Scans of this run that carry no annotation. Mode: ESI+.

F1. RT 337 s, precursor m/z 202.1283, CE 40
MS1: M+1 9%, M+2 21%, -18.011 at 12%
156.0384|100.0
119.9878|30.9
117.0398|20.8
101.9772|17.6
78.9614|16.9
58.9982|16.9
119.0557|14.1
118.9905|13.1
100.0242|12.3
191.9899|12.2
192.9857|12.0
99.0293|11.5
137.9989|10.9
118.0652|10.3

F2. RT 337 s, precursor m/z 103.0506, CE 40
71.0295|100.0
62.0243|40.6
100.0245|37.7
82.0140|33.4
80.0352|8.9
103.0544|4.8
101.0254|4.5
61.0846|4.4
60.0812|4.1
83.0149|3.4
72.0286|2.1

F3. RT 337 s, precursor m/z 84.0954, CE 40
72.0282|100.0
63.0230|52.1
53.0026|3.9
56.0580|3.6
81.0334|3.6
56.0502|2.9

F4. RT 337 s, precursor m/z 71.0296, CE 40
71.0295|100.0
55.0548|31.4
62.0243|27.5
57.0577|8.3
62.5243|4.0
63.0228|4.0
53.0023|3.4

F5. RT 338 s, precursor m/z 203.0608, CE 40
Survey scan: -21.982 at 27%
119.9877|100.0
78.9614|62.5
101.9771|55.1
137.9977|35.7
60.9511|30.9
192.9872|28.9
117.0396|23.1
139.0190|21.8
180.0426|18.7
157.0385|17.2
162.0341|15.6
58.9986|15.3
164.9914|10.8
96.9723|10.5

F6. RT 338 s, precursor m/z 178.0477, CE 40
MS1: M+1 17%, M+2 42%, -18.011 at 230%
76.9643|100.0
117.9904|64.7
99.9799|33.8
58.9539|27.0
136.0007|25.2
155.0349|24.9
137.0214|24.0
94.9746|16.9
115.0110|13.9
58.9982|9.0
118.9911|8.9
137.0009|8.0
77.9648|7.9
119.0549|7.0

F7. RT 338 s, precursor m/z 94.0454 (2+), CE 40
71.0295|100.0
62.0243|65.3
71.5301|18.4
72.0281|15.0
62.5249|12.2
82.0141|11.9
63.0229|8.2
100.0244|8.2
80.0346|2.9
82.5374|2.7
53.0191|2.3

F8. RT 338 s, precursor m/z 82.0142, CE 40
71.0295|100.0
62.0243|62.6
82.0141|17.1
55.0548|7.0
80.0347|2.2
53.0191|2.2

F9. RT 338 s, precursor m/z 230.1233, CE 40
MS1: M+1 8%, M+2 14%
86.9930|100.0
147.0500|98.0
105.0035|64.7
68.9826|52.7
128.0192|43.7
170.0664|24.1
110.0090|19.0
165.0596|17.7
190.9891|13.1
148.0520|11.4
129.0402|11.2
82.0137|11.1
69.9838|9.5
84.9600|8.6

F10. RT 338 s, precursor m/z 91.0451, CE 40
82.0141|100.0
73.0472|80.7
71.0296|62.9
56.9652|39.5
65.0389|33.6
80.0365|32.1
62.0245|13.4
83.0151|12.9
84.0124|12.8
66.0223|10.7
58.9987|8.9

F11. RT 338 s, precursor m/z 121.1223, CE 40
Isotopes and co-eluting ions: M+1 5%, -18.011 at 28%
104.0578|100.0
107.0732|90.1
105.0696|66.1
65.0394|63.3
93.0700|61.9
91.0542|50.8
79.0548|41.9

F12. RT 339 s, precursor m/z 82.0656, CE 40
71.0295|100.0
62.0243|54.8
55.0548|7.5
80.0347|2.9

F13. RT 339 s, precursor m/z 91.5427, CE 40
82.0141|100.0
71.0295|63.6
73.0472|61.2
65.0392|22.0
62.0248|17.2
84.0118|15.0
80.0366|12.1
66.0218|10.7
70.9982|8.9
56.9658|8.5
83.0150|8.4

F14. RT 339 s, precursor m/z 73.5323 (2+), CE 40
71.0296|100.0
62.0244|41.8
82.0142|19.0
100.0245|18.0
71.5303|16.4
72.0283|13.5
62.5250|6.1
63.0229|4.8
55.0548|4.4
80.0351|3.8
91.0572|3.3
84.0119|2.1
101.0256|2.1

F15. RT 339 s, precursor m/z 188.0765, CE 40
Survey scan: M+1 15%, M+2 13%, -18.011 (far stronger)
86.9930|100.0
105.0034|76.2
68.9826|51.8
147.0503|42.3
128.0192|13.0
165.0611|6.5
146.0304|5.9
123.0140|5.2
110.0088|4.8
146.0602|4.5
129.0401|4.1
100.0245|3.4
82.0142|2.7
118.0651|2.3

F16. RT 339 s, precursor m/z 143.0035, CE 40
119.9877|100.0
60.9511|60.0
101.9772|44.8
137.9981|42.0
60.9961|28.2
59.9994|22.9
119.0376|20.8
102.0226|19.5
101.0261|17.5
120.9897|13.7
118.0412|12.4
84.0113|11.2
83.0151|9.6
58.9987|8.3

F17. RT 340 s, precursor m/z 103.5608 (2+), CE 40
71.0295|100.0
62.0243|40.9
100.0245|35.5
82.0141|30.3
71.5302|19.2
72.0284|14.2
80.0348|7.9
62.5252|7.2
82.5371|5.6
63.0229|5.3
101.0255|5.2
83.0150|5.1
60.0812|4.7
118.0340|4.5

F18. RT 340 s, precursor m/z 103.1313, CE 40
71.0295|100.0
62.0243|37.6
100.0244|35.9
82.0140|35.2
103.1313|12.2
80.0351|8.4
60.0812|4.4
101.0258|4.2
83.0155|3.1
61.0849|2.9
61.9518|2.2
72.0290|2.1

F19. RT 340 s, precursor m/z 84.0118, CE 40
72.0282|100.0
63.0230|44.4
84.0116|12.1
81.0336|3.5
56.0581|3.2
53.0026|3.0
56.0502|2.3

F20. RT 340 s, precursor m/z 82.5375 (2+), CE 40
71.0295|100.0
62.0243|63.2
71.5302|17.3
72.0282|12.5
100.0245|11.1
62.5249|10.1
55.0547|10.1
63.0230|7.2
80.0347|2.7

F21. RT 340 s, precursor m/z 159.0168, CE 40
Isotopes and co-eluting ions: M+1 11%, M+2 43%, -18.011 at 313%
117.9904|100.0
76.9643|65.0
117.0396|56.2
99.9800|48.4
58.9539|42.9
136.0009|32.1
58.9983|27.8
100.0241|24.6
99.0291|21.1
82.0142|17.5
119.0557|15.9
94.9748|15.4
135.0499|11.3
118.0402|8.4

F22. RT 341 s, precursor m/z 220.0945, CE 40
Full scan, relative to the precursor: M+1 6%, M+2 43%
76.9643|100.0
117.9901|62.1
155.0323|45.1
137.0216|38.6
99.9801|32.3
201.9740|31.7
202.9702|30.9
191.9896|26.7
58.9539|25.5
192.9854|23.4
136.0004|21.8
160.0384|19.6
94.9749|18.3
178.0483|16.8

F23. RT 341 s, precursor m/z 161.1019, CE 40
119.9876|100.0
78.9615|59.7
58.9983|53.4
101.9773|46.9
60.9510|43.4
137.9982|32.6
117.0397|32.0
133.0646|28.3
128.0192|22.4
77.9650|21.2
119.0371|16.4
118.9918|15.3
99.0290|15.3
119.0555|15.1

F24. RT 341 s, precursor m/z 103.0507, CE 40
71.0295|100.0
100.0245|36.5
62.0243|35.7
82.0141|32.7
80.0351|8.8
61.0847|4.6
101.0257|4.5
103.0544|4.1
83.0150|3.5
60.0810|3.5

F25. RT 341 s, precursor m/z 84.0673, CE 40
72.0283|100.0
63.0231|43.6
81.0334|4.5
56.0581|3.5
56.0500|2.2
53.0028|2.0

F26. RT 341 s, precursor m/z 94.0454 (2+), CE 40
71.0295|100.0
62.0243|60.7
71.5301|19.0
72.0282|14.1
82.0141|11.1
62.5250|10.5
100.0244|8.3
63.0230|7.8
80.0347|2.7
82.5374|2.4
73.5322|2.1

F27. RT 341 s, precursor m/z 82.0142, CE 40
71.0295|100.0
62.0243|63.1
82.0141|17.2
55.0548|7.1
80.0348|2.4
53.0191|2.1

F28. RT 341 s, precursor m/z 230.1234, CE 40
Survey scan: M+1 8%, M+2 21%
86.9932|100.0
147.0502|92.0
68.9826|69.7
105.0038|54.2
128.0191|41.1
110.0090|21.0
170.0659|18.5
165.0609|15.1
129.0405|12.4
82.0137|11.7
87.9938|9.6
190.9888|8.6
189.0973|8.4
181.0354|8.2

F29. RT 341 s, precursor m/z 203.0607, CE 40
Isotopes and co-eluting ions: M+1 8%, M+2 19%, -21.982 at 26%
119.9876|100.0
78.9614|61.2
101.9772|48.2
137.9980|30.7
60.9510|27.8
192.9865|25.1
117.0398|22.3
157.0334|16.8
58.9983|16.7
162.0343|16.7
139.0191|16.4
180.0444|14.7
99.0290|13.4
180.9596|12.2

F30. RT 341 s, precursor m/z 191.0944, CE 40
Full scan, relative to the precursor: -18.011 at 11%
88.9903|100.0
128.0190|94.7
107.0008|89.6
70.9801|62.2
149.0484|40.9
68.9826|38.4
110.0088|35.1
86.9930|24.2
149.0231|22.7
82.0144|20.5
100.0247|16.9
180.9602|16.5
149.0749|10.3
172.9786|7.1

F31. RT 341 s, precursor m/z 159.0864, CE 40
117.9905|100.0
76.9643|69.9
117.0396|54.8
99.9801|54.0
58.9539|45.3
136.0007|29.8
58.9983|26.6
100.0241|22.9
99.0293|22.0
82.0142|19.1
94.9748|16.0
119.0553|14.2
118.0405|10.5
135.0500|10.4

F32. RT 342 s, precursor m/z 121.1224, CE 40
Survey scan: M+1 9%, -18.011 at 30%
93.0705|100.0
65.0388|62.5
104.0581|59.5
105.0707|50.0
103.0548|37.1

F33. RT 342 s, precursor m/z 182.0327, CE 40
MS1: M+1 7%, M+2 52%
105.0336|100.0
117.9905|89.1
100.0245|58.0
82.0141|47.3
99.9802|47.0
113.9637|39.7
117.0396|34.3
58.9983|28.5
136.0003|23.9
119.0552|20.3
58.9540|19.4
140.0559|17.7
99.0294|15.5
141.9588|11.9

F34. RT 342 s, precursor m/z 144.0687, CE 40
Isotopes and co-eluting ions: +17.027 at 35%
117.0398|100.0
68.9826|84.1
60.9959|83.5
102.0218|62.8
121.9851|41.8
86.9928|41.2
119.0380|40.7
135.0498|38.6
99.0293|37.2
84.0115|36.7
120.9888|34.9
62.9482|32.2
84.9596|27.8
121.9665|25.9

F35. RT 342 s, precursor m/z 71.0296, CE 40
71.0296|100.0
62.0243|45.2
55.0547|32.2
57.0579|7.9
62.5248|4.7
63.0234|3.2
56.1871|2.6
66.7796|2.4

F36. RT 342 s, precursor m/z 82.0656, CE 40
71.0295|100.0
62.0243|56.0
55.0548|9.1
80.0348|2.5

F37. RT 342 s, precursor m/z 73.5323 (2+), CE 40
71.0295|100.0
62.0243|39.5
82.0142|19.6
71.5302|17.1
100.0245|16.9
72.0282|11.6
62.5250|7.0
63.0231|5.3
80.0346|4.1
55.0546|3.8
91.0575|3.2
84.0119|2.5
101.0258|2.4
118.0353|2.2

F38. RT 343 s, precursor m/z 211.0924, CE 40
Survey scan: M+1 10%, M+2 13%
128.0192|100.0
86.9931|71.5
68.9826|59.3
147.0501|57.1
105.0033|42.7
110.0089|41.1
82.0140|27.6
100.0247|15.4
129.0201|14.2
170.0675|13.8
87.9939|10.2
148.0520|7.4
146.0301|6.8
165.0609|6.4

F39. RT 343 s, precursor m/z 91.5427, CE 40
82.0142|100.0
71.0295|66.2
73.0473|66.0
65.0387|29.7
62.0240|17.8
66.0218|14.8
84.0109|13.5
80.0354|12.2
72.0282|9.5

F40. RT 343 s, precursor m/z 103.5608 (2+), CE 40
71.0295|100.0
62.0243|37.1
100.0245|34.0
82.0141|30.0
71.5302|17.2
72.0282|14.4
62.5250|6.1
80.0351|6.0
101.0257|5.8
63.0230|5.3
118.0346|4.6
83.0149|4.6
82.5376|4.4
61.0845|4.3

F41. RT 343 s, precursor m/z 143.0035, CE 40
119.9876|100.0
60.9510|64.3
101.9773|47.3
137.9973|29.2
60.9959|24.3
59.9994|19.3
119.0375|18.4
101.0259|17.0
102.0222|13.9
84.0116|13.0
118.0410|12.6
120.9894|11.4
58.0657|10.8
83.0149|9.7

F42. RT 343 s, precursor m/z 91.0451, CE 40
82.0141|100.0
71.0295|61.3
73.0471|55.9
65.0390|21.1
62.0241|19.0
56.9651|17.1
80.0368|14.7
70.9975|10.7
66.0219|7.9

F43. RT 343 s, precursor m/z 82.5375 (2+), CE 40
71.0295|100.0
62.0243|64.7
71.5302|19.2
72.0281|13.7
100.0244|11.4
62.5249|10.7
55.0547|10.3
63.0229|7.2
80.0347|2.4
53.0189|2.2

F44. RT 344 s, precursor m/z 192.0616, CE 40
128.0192|100.0
110.0089|38.1
68.9825|29.2
82.0140|22.2
129.0201|15.2
100.0248|15.0
86.9930|13.1
182.9566|11.4
170.0662|11.2
147.0504|9.1
88.9901|9.1
146.0290|8.6
70.9802|6.0
107.0011|5.9

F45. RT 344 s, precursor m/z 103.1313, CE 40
71.0295|100.0
62.0243|43.2
100.0245|36.5
82.0141|33.6
103.1313|9.9
80.0349|7.2
101.0254|4.2
61.0845|4.1
60.0811|4.0
83.0150|4.0

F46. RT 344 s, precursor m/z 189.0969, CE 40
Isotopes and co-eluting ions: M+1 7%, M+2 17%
86.9930|100.0
105.0033|93.6
68.9825|47.4
147.0500|36.3
87.9939|12.4
106.0043|12.1
123.0134|7.1
69.9834|6.5
148.0511|6.2
165.0609|5.6
129.0401|3.4
123.9913|3.0

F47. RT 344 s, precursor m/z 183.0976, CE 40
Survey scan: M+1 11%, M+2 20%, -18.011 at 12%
105.0336|100.0
100.0245|66.1
82.0141|53.2
117.0397|45.9
113.9637|38.8
119.9876|36.4
58.9983|32.2
119.0551|24.3
140.0554|24.1
101.9771|20.2
99.0293|19.8
141.9590|13.1
118.9918|12.2
118.0348|11.5

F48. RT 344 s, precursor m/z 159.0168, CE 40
117.9906|100.0
76.9643|71.2
99.9802|53.3
117.0397|48.7
58.9539|45.8
136.0009|34.8
58.9984|22.8
100.0242|18.0
99.0296|17.2
82.0141|16.6
94.9748|14.8
119.0559|12.2
118.9914|8.3
135.0503|8.2

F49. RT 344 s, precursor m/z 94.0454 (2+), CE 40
71.0295|100.0
62.0243|62.7
71.5302|19.7
72.0282|14.9
82.0141|11.3
62.5250|11.2
100.0245|8.5
63.0230|7.6
80.0347|2.8
82.5375|2.5

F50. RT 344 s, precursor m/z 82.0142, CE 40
71.0295|100.0
62.0243|56.6
82.0142|15.8
55.0548|9.4
80.0348|3.1

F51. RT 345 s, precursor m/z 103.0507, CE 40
71.0295|100.0
62.0244|34.2
82.0141|32.3
100.0245|32.0
80.0350|5.4
101.0257|4.9
103.0544|4.0
83.0156|3.5
61.0847|2.8
60.0812|2.4

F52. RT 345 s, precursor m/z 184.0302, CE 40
119.9877|100.0
101.9776|55.9
117.0396|39.6
137.9985|32.0
101.0256|24.5
60.9509|23.7
145.0343|21.7
99.0297|16.9
106.0370|16.7
102.0222|15.6
105.0338|15.3
118.0406|13.0
84.0120|12.9
143.0033|12.0

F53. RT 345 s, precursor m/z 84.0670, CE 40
72.0283|100.0
63.0231|44.4
53.0027|4.1
56.0582|3.8
81.0338|2.9
71.0296|2.7
56.0500|2.2

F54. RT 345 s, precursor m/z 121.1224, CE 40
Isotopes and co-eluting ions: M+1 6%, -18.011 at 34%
103.0246|100.0
85.0136|53.9
65.0391|43.8
104.0583|42.6
109.0503|34.3

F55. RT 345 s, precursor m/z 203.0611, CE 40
119.9876|100.0
78.9616|63.5
101.9772|49.5
137.9981|30.0
60.9510|22.6
192.9879|17.4
139.0184|16.8
117.0393|16.4
157.0312|15.3
162.0343|14.3
58.9986|13.8
99.0296|11.1
180.9598|10.5
96.9724|10.4

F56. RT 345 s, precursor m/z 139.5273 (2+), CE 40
117.0397|100.0
117.9904|44.7
99.0294|36.6
58.9541|24.2
99.9804|23.7
135.0497|19.3
136.0012|13.0
100.0251|10.2
69.0341|9.8
82.0149|7.4
215.2240|7.1
117.0103|7.0
116.9728|6.7
116.0134|4.6

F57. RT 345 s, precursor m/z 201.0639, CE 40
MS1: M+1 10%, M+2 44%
117.9905|100.0
156.0384|68.9
76.9643|58.9
99.9800|52.8
190.9884|37.9
136.0008|33.0
58.9538|25.6
117.0398|18.8
137.0213|17.4
155.0425|15.9
58.9984|14.6
162.9932|13.5
172.9780|12.8
116.9882|12.6

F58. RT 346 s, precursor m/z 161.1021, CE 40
119.9876|100.0
78.9615|62.2
101.9774|45.1
58.9984|43.4
60.9512|38.9
137.9983|32.6
117.0398|32.2
128.0193|25.4
77.9652|20.2
119.0557|16.2
133.0652|16.1
118.9918|15.1
96.9721|15.1
110.0096|13.8

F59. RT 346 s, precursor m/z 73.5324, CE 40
71.0296|100.0
62.0243|44.9
71.5300|14.4
72.0283|10.6
62.5247|6.5
55.0550|6.4
63.0233|4.5
50.5169|2.0

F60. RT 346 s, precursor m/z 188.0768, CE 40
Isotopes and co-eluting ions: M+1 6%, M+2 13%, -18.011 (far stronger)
86.9931|100.0
105.0035|77.4
68.9826|55.0
147.0501|41.1
128.0193|13.1
146.0602|9.4
146.0307|5.8
165.0612|5.7
144.0701|5.6
110.0091|5.4
129.0404|5.2
123.0143|5.0
166.0839|4.9
131.0632|4.1

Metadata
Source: Homo sapiens
Mass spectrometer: Thermo Q Exactive HF-X Orbitrap
Sample: material: gastric cancer cells; genotype: non-targeting control shRNA; strain: SNU-668 Erastin-resistant; method: positive ion mode; sample source: NC2; chromatography: Reversed phase; ACQUITY UPLC HSS T3 (100 x 2.1 mm, 1.8 µm)
Study: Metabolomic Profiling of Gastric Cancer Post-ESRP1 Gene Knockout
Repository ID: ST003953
